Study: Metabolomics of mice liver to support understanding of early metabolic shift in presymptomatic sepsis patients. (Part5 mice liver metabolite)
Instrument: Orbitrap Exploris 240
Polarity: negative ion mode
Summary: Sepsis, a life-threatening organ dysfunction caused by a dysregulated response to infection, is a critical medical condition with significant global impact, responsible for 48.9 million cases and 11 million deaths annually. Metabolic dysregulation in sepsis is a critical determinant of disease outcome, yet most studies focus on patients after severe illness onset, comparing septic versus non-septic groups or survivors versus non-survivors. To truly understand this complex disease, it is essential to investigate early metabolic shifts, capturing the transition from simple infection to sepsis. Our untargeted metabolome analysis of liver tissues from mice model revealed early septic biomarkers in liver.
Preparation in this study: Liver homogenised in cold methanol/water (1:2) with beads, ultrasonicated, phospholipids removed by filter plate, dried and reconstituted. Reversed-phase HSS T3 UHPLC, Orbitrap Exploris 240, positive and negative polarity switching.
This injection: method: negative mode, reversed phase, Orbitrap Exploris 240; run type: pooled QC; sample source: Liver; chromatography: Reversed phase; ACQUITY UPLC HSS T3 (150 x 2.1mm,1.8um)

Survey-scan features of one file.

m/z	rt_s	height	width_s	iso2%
68.996	695	1.2e6	9	-
68.996	704	1.2e6	4	-
68.996	706	1.2e6	5	-
68.996	710	1.3e6	9	-
100.934	716	2.0e6	18	-
145.931	717	2.4e6	284	-
68.996	718	1.2e6	6	-
100.934	726	1.9e6	5	-
68.996	727	1.3e6	7	-
68.996	730	1.2e6	9	-
100.934	730	8.3e5	5	-
100.934	737	1.8e6	5	-
68.996	738	1.2e6	3	-
68.996	741	1.2e6	3	-
100.934	743	8.9e5	8	-
100.934	747	2.0e6	2	-
100.934	756	1.5e6	11	-
68.996	760	1.3e6	12	-
100.934	760	8.4e5	3	-
100.934	762	8.9e5	3	-
68.996	764	1.2e6	3	-
100.934	766	1.5e6	3	-
68.996	774	1.2e6	8	-
100.934	776	1.7e6	10	-
100.934	780	8.1e5	6	-
68.996	781	1.2e6	7	-
100.934	786	1.1e6	7	-
529.803	787	2.8e5	3	-
100.934	789	8.8e5	3	-
100.934	792	9.0e5	3	-
100.934	794	9.3e5	3	-
68.996	800	1.1e6	4	-
100.934	806	1.6e6	8	-
68.996	814	1.2e6	14	-
100.934	816	1.7e6	9	-
145.931	816	2.2e6	3	-
145.931	824	2.6e6	18	-
100.934	824	1.1e6	11	-
529.802	824	3.1e5	3	-
68.996	825	1.2e6	5	-
100.934	826	1.8e6	5	-
68.996	844	1.2e6	21	-
100.934	847	2.4e6	9	-
529.802	847	4.0e5	3	-
145.931	847	2.7e6	18	-
529.802	854	4.2e5	3	-
100.934	857	2.7e6	29	-
101.941	857	3.5e5	317	-
68.996	860	1.3e6	12	-
68.996	865	1.5e6	5	-
412.192	866	9.2e5	10	-
474.192	867	3.1e5	13	-
68.996	868	1.5e6	3	-
145.931	872	2.4e6	5	-
100.934	880	1.0e6	7	-
145.931	882	2.6e6	18	-
68.996	883	1.3e6	5	-
145.931	895	2.5e6	8	-
100.934	896	2.1e6	5	-
